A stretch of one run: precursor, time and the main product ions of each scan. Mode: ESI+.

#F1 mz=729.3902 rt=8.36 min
[644.1964, 33]
[669.3156, 35]
[670.2921, 250]
[671.2846, 1000]
[711.4361, 63]

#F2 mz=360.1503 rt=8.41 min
[115.1183, 33]
[138.9457, 30]
[152.0204, 39]
[155.1330, 39]
[167.1684, 83]
[181.0191, 37]
[182.8578, 52]
[191.2236, 66]
[192.1094, 75]
[272.2793, 198]
[275.0414, 299]
[279.1277, 116]
[282.1814, 55]
[297.3459, 49]
[305.8529, 83]
[311.3262, 134]
[323.9970, 84]
[328.1113, 54]
[341.4021, 41]
[342.3744, 405]
[343.2733, 1000]

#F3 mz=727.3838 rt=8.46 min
[128.9655, 54]
[184.0732, 214]
[204.9717, 50]
[353.6614, 50]
[369.1870, 107]
[401.1829, 51]
[410.3156, 54]
[427.1877, 89]
[477.3455, 55]
[613.2688, 347]
[669.3317, 1000]

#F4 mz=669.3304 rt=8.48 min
[181.0262, 195]
[189.0309, 33]
[227.0470, 37]
[245.0939, 81]
[283.1093, 125]
[313.1200, 309]
[369.1826, 1000]
[383.1978, 31]
[557.2065, 479]
[613.2686, 817]
[669.3312, 333]

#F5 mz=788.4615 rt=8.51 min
[189.0308, 48]
[241.0626, 115]
[245.0939, 193]
[371.1977, 38]
[401.2089, 1000]
[701.3590, 127]

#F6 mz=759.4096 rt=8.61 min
[189.0317, 39]
[241.0623, 90]
[245.0937, 180]
[345.1423, 33]
[371.1979, 37]
[401.2086, 1000]
[701.3582, 120]

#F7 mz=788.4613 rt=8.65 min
[189.0293, 36]
[241.0624, 112]
[245.0935, 195]
[401.2087, 1000]
[547.6337, 30]
[701.3591, 106]

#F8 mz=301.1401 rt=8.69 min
[240.2318, 25]
[245.0777, 8]
[301.1429, 1000]

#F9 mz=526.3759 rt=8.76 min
[184.0285, 829]
[185.0116, 364]
[185.9956, 232]
[506.3621, 43]
[507.3569, 207]
[508.3147, 1000]
[509.2851, 53]

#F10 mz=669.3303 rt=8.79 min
[181.0262, 185]
[189.0314, 31]
[245.0940, 79]
[283.1095, 125]
[313.1202, 316]
[339.1721, 33]
[369.1828, 1000]
[383.1982, 39]
[501.1443, 40]
[557.2068, 530]
[613.2690, 958]
[669.3320, 485]

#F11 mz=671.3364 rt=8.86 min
[181.0261, 211]
[182.0295, 49]
[245.0941, 59]
[246.0974, 44]
[283.1093, 88]
[284.1126, 63]
[313.1200, 204]
[314.1235, 199]
[315.1254, 91]
[369.1826, 510]
[370.1858, 756]
[371.1883, 410]
[557.2063, 99]
[558.2100, 370]
[559.2121, 408]
[613.2676, 65]
[614.2723, 676]
[615.2752, 1000]
[671.3385, 590]

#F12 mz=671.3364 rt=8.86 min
[369.1462, 52]
[370.1494, 77]
[558.1976, 76]
[559.1881, 53]
[613.3993, 152]
[614.3148, 1000]
[615.2082, 838]

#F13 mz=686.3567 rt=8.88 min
[183.7983, 48]
[266.2123, 69]
[279.2433, 81]
[280.3497, 58]
[288.8924, 44]
[322.1671, 61]
[347.2731, 55]
[423.2855, 59]
[430.2751, 64]
[520.0801, 53]
[546.3724, 162]
[555.3991, 43]
[596.6052, 50]
[601.2345, 151]
[602.4797, 73]
[617.5862, 61]
[627.6890, 74]
[628.2966, 69]
[641.7164, 56]
[654.5633, 84]
[668.4540, 294]
[669.4831, 1000]

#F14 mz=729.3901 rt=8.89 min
[267.0601, 53]
[320.8537, 34]
[328.1182, 44]
[351.0876, 37]
[411.3026, 34]
[423.2522, 46]
[599.2338, 40]
[609.2311, 48]
[613.3552, 65]
[614.1591, 173]
[640.2573, 40]
[644.3531, 202]
[654.5499, 34]
[667.8164, 43]
[669.3381, 200]
[670.2908, 1000]
[671.4451, 183]
[685.4422, 31]
[693.2294, 50]
[710.9611, 97]
[711.6652, 67]

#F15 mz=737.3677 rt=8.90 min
[93.8954, 30]
[139.0796, 32]
[181.0267, 83]
[184.0730, 123]
[245.0935, 50]
[283.1096, 80]
[313.1200, 331]
[369.1823, 774]
[383.1954, 54]
[423.1868, 31]
[546.2559, 72]
[557.2062, 509]
[611.5972, 34]
[613.2679, 1000]
[669.3312, 524]
[709.3239, 30]

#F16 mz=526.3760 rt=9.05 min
[184.0438, 232]
[185.0170, 77]
[506.6049, 31]
[507.3857, 1000]
[508.2976, 420]

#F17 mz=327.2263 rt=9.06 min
[123.1346, 164]
[127.1294, 216]
[133.0667, 219]
[137.0859, 292]
[163.1516, 200]
[164.0419, 180]
[177.1379, 143]
[181.0907, 237]
[197.1300, 161]
[213.2176, 150]
[215.1090, 204]
[221.2076, 189]
[239.2265, 208]
[250.9367, 552]
[253.0779, 173]
[261.2141, 194]
[267.3125, 225]
[271.2524, 132]
[285.3015, 239]
[291.2920, 146]
[308.3052, 173]
[309.3308, 1000]

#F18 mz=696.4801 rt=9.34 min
[104.1060, 46]
[133.0855, 36]
[136.0704, 37]
[171.1382, 125]
[177.1509, 36]
[182.9418, 33]
[184.0733, 524]
[227.2010, 115]
[309.2787, 520]
[447.1682, 34]
[465.2351, 388]
[526.2877, 1000]
[597.8491, 40]
[638.3684, 44]

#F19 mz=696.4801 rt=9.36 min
[184.0561, 60]
[309.2384, 121]
[526.2192, 78]
[611.1203, 586]
[612.2245, 65]
[637.3013, 54]
[638.3199, 165]
[664.4207, 1000]
[678.4501, 88]
[679.4440, 245]

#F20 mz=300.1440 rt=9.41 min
[114.0791, 216]
[158.9289, 46]
[160.1030, 134]
[164.1569, 37]
[169.0441, 87]
[172.1733, 67]
[196.0673, 93]
[199.1653, 68]
[203.0887, 38]
[214.2480, 49]
[215.1723, 99]
[223.0413, 75]
[239.2619, 53]
[240.1610, 95]
[241.1842, 168]
[243.9465, 44]
[249.0084, 45]
[254.1958, 66]
[265.2421, 204]
[271.6981, 87]
[282.1059, 529]
[283.2106, 1000]

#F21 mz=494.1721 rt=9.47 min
[277.2217, 45]
[295.2058, 47]
[306.0852, 89]
[321.1976, 45]
[334.1524, 80]
[405.0450, 76]
[409.0282, 74]
[420.2853, 53]
[431.2914, 60]
[433.3115, 76]
[434.2042, 122]
[435.2039, 112]
[436.3319, 79]
[450.3913, 53]
[458.3349, 169]
[462.1311, 77]
[464.0422, 53]
[475.2523, 381]
[476.3997, 1000]
[477.3578, 296]
[482.9690, 68]
[485.2912, 246]

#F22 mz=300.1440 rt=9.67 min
[109.0572, 112]
[124.9436, 64]
[151.9598, 141]
[165.0808, 91]
[171.0197, 70]
[174.8698, 59]
[186.0503, 97]
[206.9141, 62]
[210.9530, 59]
[215.0362, 64]
[215.9625, 62]
[223.2369, 66]
[240.1357, 98]
[241.1200, 200]
[242.1403, 77]
[243.2782, 159]
[254.1647, 107]
[258.1583, 198]
[268.0649, 167]
[272.2444, 67]
[282.1040, 828]
[283.1408, 1000]

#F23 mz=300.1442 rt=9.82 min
[80.9421, 60]
[82.9906, 101]
[109.0305, 60]
[125.0919, 174]
[127.1514, 59]
[131.8280, 88]
[138.9892, 166]
[168.1788, 96]
[185.1535, 60]
[200.2257, 133]
[212.2675, 63]
[223.0400, 87]
[236.0253, 97]
[238.2550, 209]
[240.1653, 125]
[254.2599, 90]
[257.8111, 185]
[264.2885, 133]
[265.1216, 213]
[272.7536, 66]
[282.1610, 502]
[283.2325, 1000]

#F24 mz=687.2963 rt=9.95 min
[198.9926, 188]
[331.0864, 219]
[387.1492, 647]
[519.1108, 131]
[575.1731, 746]
[576.1765, 30]
[631.2354, 1000]
[632.2424, 47]
[687.2982, 261]

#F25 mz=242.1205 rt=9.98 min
[81.0605, 89]
[127.1218, 46]
[128.1272, 98]
[129.8283, 40]
[137.1544, 87]
[139.0619, 81]
[141.1538, 45]
[142.1364, 150]
[154.1422, 108]
[164.1675, 84]
[166.0522, 72]
[168.8922, 99]
[182.2261, 618]
[184.1757, 189]
[187.1499, 41]
[196.2181, 97]
[200.2503, 246]
[206.0119, 150]
[214.1422, 151]
[215.0430, 74]
[224.1157, 1000]
[225.0800, 516]

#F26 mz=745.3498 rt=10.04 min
[133.0860, 118]
[167.1790, 38]
[168.0421, 46]
[184.0732, 1000]
[191.8886, 51]
[216.9888, 40]
[217.8521, 44]
[307.1456, 40]
[317.3848, 56]
[347.1078, 105]
[362.8763, 54]
[387.1497, 61]
[401.2128, 50]
[529.1696, 47]
[575.1718, 52]
[631.2334, 206]
[687.2944, 120]

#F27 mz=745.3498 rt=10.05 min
[184.0623, 94]
[401.2261, 59]
[445.2610, 37]
[685.2794, 152]
[687.1279, 1000]
[687.7969, 34]
[709.4008, 31]
[727.4664, 458]
[728.5298, 196]
[733.7626, 34]

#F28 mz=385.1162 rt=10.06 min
[149.0448, 103]
[163.0605, 1000]
[181.0711, 183]
[237.0795, 50]
[281.0512, 244]
[297.0459, 42]
[299.0617, 160]
[385.1174, 40]

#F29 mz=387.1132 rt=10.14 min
[149.0448, 93]
[151.0412, 53]
[163.0605, 1000]
[164.0600, 149]
[165.0571, 538]
[181.0711, 182]
[182.0725, 36]
[183.0678, 76]
[281.0507, 67]
[282.0512, 47]
[283.0481, 267]
[299.0657, 35]
[301.0596, 162]
[306.8519, 78]
[387.1179, 58]

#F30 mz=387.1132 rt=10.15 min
[163.0181, 1000]
[164.0231, 246]
[165.0345, 517]
[181.0895, 50]
[182.2301, 40]
[255.2326, 34]
[283.1525, 83]
[331.2694, 32]
[369.3184, 48]

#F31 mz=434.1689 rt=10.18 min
[237.1053, 308]
[385.0933, 1000]
[415.2765, 39]
[416.4008, 70]
[417.0893, 203]

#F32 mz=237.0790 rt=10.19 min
[81.0345, 184]
[104.0747, 455]
[107.0002, 61]
[109.0154, 117]
[121.0700, 45]
[125.0231, 140]
[129.0978, 50]
[137.1735, 77]
[148.9860, 77]
[152.9521, 46]
[161.0368, 115]
[163.0496, 92]
[171.1049, 61]
[177.1039, 333]
[179.1578, 255]
[190.9970, 193]
[195.0404, 78]
[201.0860, 122]
[202.1297, 106]
[209.1154, 158]
[218.0935, 107]
[219.1009, 1000]

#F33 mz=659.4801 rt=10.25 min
[177.0258, 34]
[221.1378, 57]
[295.6875, 32]
[333.7861, 35]
[341.3645, 74]
[355.7648, 99]
[377.7804, 98]
[385.2985, 67]
[399.8699, 57]
[421.7847, 45]
[516.1528, 56]
[524.8945, 351]
[606.8425, 73]
[628.9041, 53]
[629.5358, 43]
[642.5190, 103]
[650.8790, 1000]
[651.5035, 260]

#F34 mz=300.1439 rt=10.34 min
[83.0825, 163]
[95.1066, 80]
[112.0132, 137]
[114.0429, 228]
[127.1560, 72]
[142.1866, 68]
[151.1549, 106]
[167.9100, 61]
[195.2431, 112]
[208.0172, 130]
[210.1589, 113]
[225.1725, 81]
[232.2534, 143]
[237.1833, 197]
[239.9890, 195]
[241.0981, 312]
[254.1677, 223]
[256.2684, 93]
[258.1779, 287]
[265.3213, 168]
[282.1930, 880]
[283.2004, 1000]

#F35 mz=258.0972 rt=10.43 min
[90.1209, 62]
[95.1134, 82]
[114.0985, 46]
[123.1496, 40]
[128.1596, 66]
[136.9612, 50]
[153.0934, 66]
[159.0783, 44]
[168.1965, 127]
[180.0948, 43]
[186.1592, 46]
[198.1959, 79]
[199.1392, 86]
[202.0529, 131]
[215.0188, 40]
[216.2307, 57]
[222.0337, 65]
[223.1100, 65]
[226.1864, 86]
[229.8934, 52]
[240.1122, 436]
[241.2025, 1000]

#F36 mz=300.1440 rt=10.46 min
[106.0461, 54]
[120.9805, 65]
[125.0585, 76]
[137.0986, 127]
[142.1553, 67]
[155.1281, 55]
[168.0218, 86]
[170.9005, 46]
[180.1159, 40]
[189.1498, 61]
[206.1774, 92]
[209.2017, 70]
[211.1439, 95]
[240.0681, 70]
[253.2844, 159]
[256.2452, 45]
[264.1387, 421]
[268.3293, 52]
[281.1438, 134]
[282.2693, 634]
[283.1720, 1000]

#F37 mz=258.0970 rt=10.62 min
[85.0536, 54]
[118.0910, 60]
[123.0849, 64]
[131.1062, 54]
[140.0870, 81]
[149.1340, 65]
[170.8566, 39]
[183.9437, 57]
[197.1967, 96]
[198.2514, 114]
[202.0467, 90]
[212.1849, 40]
[213.2123, 65]
[216.2592, 52]
[217.1296, 173]
[223.2080, 109]
[224.1585, 51]
[237.2580, 49]
[239.2129, 128]
[240.1868, 266]
[241.1202, 1000]
[243.1068, 63]

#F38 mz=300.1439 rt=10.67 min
[97.1022, 47]
[139.1477, 46]
[150.0678, 148]
[151.9523, 62]
[154.9316, 61]
[158.8967, 31]
[167.9105, 103]
[202.1895, 37]
[218.2074, 133]
[241.0811, 108]
[246.1931, 49]
[258.2700, 107]
[265.2065, 167]
[270.3032, 52]
[283.2516, 1000]

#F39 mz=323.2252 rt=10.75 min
[122.9907, 88]
[153.0654, 53]
[164.9356, 74]
[175.0916, 65]
[179.0438, 84]
[181.0343, 51]
[193.1411, 97]
[209.0201, 239]
[217.1968, 80]
[223.0871, 79]
[235.2054, 183]
[249.1964, 68]
[261.1971, 62]
[263.1411, 286]
[265.0366, 167]
[277.1877, 143]
[279.2545, 53]
[281.0826, 90]
[287.1335, 122]
[291.1817, 77]
[295.1530, 51]
[305.1411, 1000]

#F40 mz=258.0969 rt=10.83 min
[106.1241, 48]
[110.9601, 44]
[123.0495, 42]
[157.9180, 58]
[168.0572, 58]
[169.0972, 56]
[182.0574, 52]
[185.9514, 109]
[194.1039, 37]
[197.1049, 71]
[198.1030, 119]
[199.1087, 61]
[201.2151, 48]
[202.1971, 30]
[222.2269, 57]
[229.0955, 65]
[230.0998, 49]
[239.3009, 205]
[240.2631, 742]
[241.2406, 1000]

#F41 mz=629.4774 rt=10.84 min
[97.9709, 6]
[123.0412, 10]
[137.0582, 9]
[164.9291, 6]
[181.0828, 12]
[221.1894, 6]
[231.0712, 6]
[254.9093, 7]
[259.8322, 6]
[319.1168, 6]
[322.8163, 9]
[351.2510, 8]
[394.9938, 6]
[403.7994, 6]
[413.3307, 8]
[481.3994, 6]
[526.7273, 10]
[543.3360, 7]
[602.0554, 6]
[602.7028, 7]
[611.4182, 9]
[629.4804, 1000]

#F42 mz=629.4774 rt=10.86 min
[285.2902, 96]
[344.9792, 108]
[350.3539, 91]
[351.2658, 217]
[353.3004, 122]
[377.4219, 115]
[383.3174, 128]
[469.3301, 92]
[493.1628, 122]
[499.4077, 116]
[544.3142, 395]
[545.1750, 330]
[555.4153, 107]
[568.3512, 93]
[569.2967, 225]
[570.6525, 222]
[571.4241, 173]
[573.4663, 131]
[593.2656, 182]
[597.5062, 206]
[611.4668, 1000]
[612.5959, 320]

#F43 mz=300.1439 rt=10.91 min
[107.9510, 73]
[112.1099, 76]
[126.9724, 209]
[136.8177, 104]
[156.9773, 159]
[160.1653, 71]
[164.9400, 89]
[170.0663, 146]
[173.9773, 340]
[195.1250, 42]
[215.0724, 93]
[221.7563, 44]
[225.0513, 226]
[229.1322, 102]
[240.2265, 167]
[241.0515, 201]
[245.0120, 194]
[254.2620, 234]
[258.2620, 62]
[271.2338, 64]
[282.2915, 659]
[283.3388, 1000]

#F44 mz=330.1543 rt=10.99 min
[124.1060, 106]
[144.9916, 122]
[185.9933, 148]
[186.9690, 78]
[188.1350, 49]
[199.0752, 49]
[207.1024, 1000]
[209.1504, 39]
[213.2011, 60]
[242.1275, 61]
[245.0282, 51]
[255.2119, 69]
[258.1196, 48]
[268.1932, 415]
[269.2458, 158]
[270.2334, 53]
[271.1740, 54]
[272.1536, 173]
[297.9481, 43]
[301.7512, 79]
[312.2144, 240]
[313.1878, 240]

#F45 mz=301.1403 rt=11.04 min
[155.0068, 32]
[159.0612, 54]
[164.9790, 64]
[213.0076, 33]
[227.0986, 52]
[240.1995, 1000]
[240.9294, 84]
[255.2422, 98]
[283.2751, 180]
[301.1371, 842]

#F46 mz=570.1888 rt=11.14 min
[371.1326, 237]
[372.0996, 75]
[373.0617, 260]
[485.1332, 43]
[507.1740, 35]
[521.0195, 1000]
[535.2740, 42]
[551.3503, 34]
[552.5048, 112]
[553.3652, 344]

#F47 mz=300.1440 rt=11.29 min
[114.0926, 51]
[139.1604, 163]
[151.0158, 69]
[155.1651, 51]
[165.1319, 74]
[183.0898, 174]
[210.1325, 61]
[211.0618, 130]
[215.0182, 50]
[225.0949, 46]
[226.2183, 157]
[239.9735, 293]
[241.1669, 172]
[254.1765, 120]
[254.9609, 55]
[265.1770, 143]
[272.3186, 129]
[273.0980, 91]
[281.1891, 387]
[282.2936, 797]
[283.2332, 1000]
[284.1137, 113]

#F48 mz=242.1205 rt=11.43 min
[79.0408, 77]
[80.9981, 278]
[96.9838, 83]
[98.0966, 55]
[113.0393, 98]
[127.9378, 167]
[142.0451, 59]
[146.0609, 130]
[156.9561, 66]
[165.1461, 57]
[180.0957, 176]
[181.9903, 1000]
[183.1133, 215]
[184.2230, 109]
[185.2032, 182]
[196.2475, 219]
[197.2271, 89]
[210.0312, 57]
[212.1650, 87]
[223.1928, 518]
[224.2083, 955]
[232.0886, 129]

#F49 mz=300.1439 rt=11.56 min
[97.1020, 44]
[109.1140, 37]
[113.9276, 87]
[128.0513, 68]
[153.0147, 48]
[164.9335, 77]
[168.0282, 153]
[169.9782, 90]
[172.7866, 47]
[197.0946, 159]
[208.1955, 50]
[211.2324, 44]
[225.1105, 89]
[240.2643, 132]
[245.1129, 51]
[257.9787, 84]
[264.7161, 123]
[272.1476, 279]
[276.8987, 37]
[282.1778, 414]
[283.2789, 1000]
[300.1428, 805]

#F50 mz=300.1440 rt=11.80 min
[114.0596, 60]
[136.9303, 140]
[168.0678, 270]
[171.0210, 81]
[196.0776, 149]
[200.2496, 131]
[223.0639, 73]
[226.2133, 95]
[227.1792, 331]
[239.2816, 48]
[240.2914, 315]
[241.9861, 45]
[254.0235, 165]
[264.0522, 444]
[270.1675, 235]
[282.2755, 622]
[283.2010, 1000]

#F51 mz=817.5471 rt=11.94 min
[219.0758, 107]
[576.1380, 1000]
[631.0023, 59]
[632.2026, 970]
[688.2817, 149]
[800.5231, 52]

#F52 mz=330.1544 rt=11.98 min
[107.9567, 46]
[145.0669, 114]
[147.0545, 40]
[157.0603, 55]
[164.9827, 45]
[169.1216, 41]
[186.0139, 259]
[207.0804, 1000]
[244.9449, 96]
[249.1905, 52]
[253.2609, 88]
[254.1053, 89]
[255.0730, 52]
[256.0199, 124]
[258.1914, 48]
[267.1528, 44]
[272.2992, 119]
[284.3040, 34]
[288.1690, 40]
[295.1316, 101]
[312.2315, 271]
[313.1851, 456]

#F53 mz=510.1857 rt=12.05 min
[237.0795, 1000]
[238.0800, 355]
[239.0761, 769]
[313.0955, 32]

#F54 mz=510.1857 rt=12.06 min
[237.1089, 168]
[238.0703, 74]
[239.0702, 143]
[460.3257, 86]
[461.1251, 1000]

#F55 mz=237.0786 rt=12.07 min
[104.0513, 778]
[105.0666, 115]
[109.1073, 79]
[113.0603, 32]
[123.1115, 52]
[165.0706, 45]
[171.1947, 122]
[177.1841, 192]
[179.1328, 108]
[205.1880, 44]
[208.2133, 36]
[209.1468, 94]
[218.0905, 141]
[219.1364, 1000]
[224.0779, 32]

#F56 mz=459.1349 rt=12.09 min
[149.0449, 47]
[163.0606, 193]
[181.0712, 34]
[221.0845, 114]
[237.0795, 1000]
[239.0950, 33]
[281.0513, 57]
[285.0100, 35]
[299.0619, 36]
[355.0702, 114]

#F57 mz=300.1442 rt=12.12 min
[160.1802, 219]
[164.9318, 94]
[168.0386, 251]
[180.1230, 69]
[193.9407, 253]
[212.2100, 155]
[215.0224, 112]
[227.9682, 64]
[231.1048, 90]
[238.2490, 58]
[240.1329, 190]
[254.2614, 126]
[255.2911, 419]
[256.2632, 96]
[257.3119, 128]
[258.7247, 333]
[263.9191, 236]
[265.0552, 190]
[266.2686, 56]
[272.0048, 146]
[282.2863, 1000]
[283.2134, 928]

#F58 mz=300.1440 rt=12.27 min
[123.0414, 305]
[127.1018, 95]
[128.0667, 55]
[135.0895, 62]
[149.0989, 131]
[152.1324, 125]
[156.1247, 62]
[168.8853, 65]
[175.2016, 81]
[179.1611, 75]
[182.2173, 97]
[208.1736, 79]
[213.0814, 92]
[225.1401, 196]
[240.0702, 431]
[241.0966, 59]
[254.1917, 437]
[258.0790, 345]
[259.1783, 137]
[282.1786, 1000]
[283.2381, 966]
[283.9369, 97]

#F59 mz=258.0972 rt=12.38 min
[95.1220, 40]
[99.0358, 46]
[141.1704, 54]
[147.1944, 41]
[155.0705, 53]
[156.1099, 45]
[160.1654, 35]
[167.0302, 63]
[171.1774, 73]
[180.8740, 93]
[186.1146, 36]
[188.1022, 53]
[194.2236, 64]
[198.1695, 191]
[205.2012, 35]
[212.0378, 73]
[213.1878, 222]
[214.9443, 50]
[216.0432, 142]
[223.2271, 41]
[226.2391, 38]
[241.2734, 1000]

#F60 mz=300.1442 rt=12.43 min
[107.9328, 49]
[111.0042, 61]
[112.0056, 79]
[126.0421, 54]
[135.8968, 109]
[139.0585, 99]
[153.0319, 73]
[168.0504, 48]
[181.1701, 67]
[199.9537, 54]
[201.1747, 67]
[213.1037, 46]
[234.9236, 112]
[240.0630, 98]
[242.1347, 67]
[252.2808, 112]
[254.2194, 67]
[263.7043, 244]
[264.3217, 126]
[268.1073, 161]
[282.2159, 516]
[283.2055, 1000]

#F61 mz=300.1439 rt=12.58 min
[112.8956, 79]
[113.9325, 57]
[129.0079, 67]
[136.8809, 136]
[166.0870, 120]
[167.9902, 123]
[168.9245, 75]
[182.0139, 49]
[188.9480, 95]
[197.1714, 63]
[200.0417, 49]
[221.1173, 195]
[225.1074, 97]
[238.0979, 141]
[240.0664, 193]
[241.0104, 129]
[245.0886, 112]
[254.1400, 312]
[272.3426, 49]
[281.1378, 204]
[282.1065, 665]
[283.1037, 1000]

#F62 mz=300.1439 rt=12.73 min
[127.0169, 97]
[138.9762, 154]
[147.1259, 61]
[168.0045, 115]
[174.9711, 84]
[199.1797, 62]
[200.2235, 87]
[201.0905, 75]
[207.2302, 71]
[223.0122, 114]
[240.2347, 94]
[240.9283, 187]
[242.1142, 115]
[243.2332, 152]
[255.1260, 74]
[265.1420, 289]
[268.2205, 134]
[268.9564, 72]
[272.2677, 147]
[282.1895, 754]
[283.1392, 1000]
[284.3103, 84]

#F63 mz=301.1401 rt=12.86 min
[133.1118, 37]
[171.0985, 37]
[211.1281, 43]
[213.1138, 137]
[240.2121, 1000]
[241.0560, 82]
[245.1766, 40]
[255.1917, 82]
[258.9152, 102]
[265.3278, 45]
[273.1961, 109]
[283.2436, 66]

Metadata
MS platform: LTQ Velos ETD
Method: LC-MS/MS lipidomics positive mode
Run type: pooled QC
Study: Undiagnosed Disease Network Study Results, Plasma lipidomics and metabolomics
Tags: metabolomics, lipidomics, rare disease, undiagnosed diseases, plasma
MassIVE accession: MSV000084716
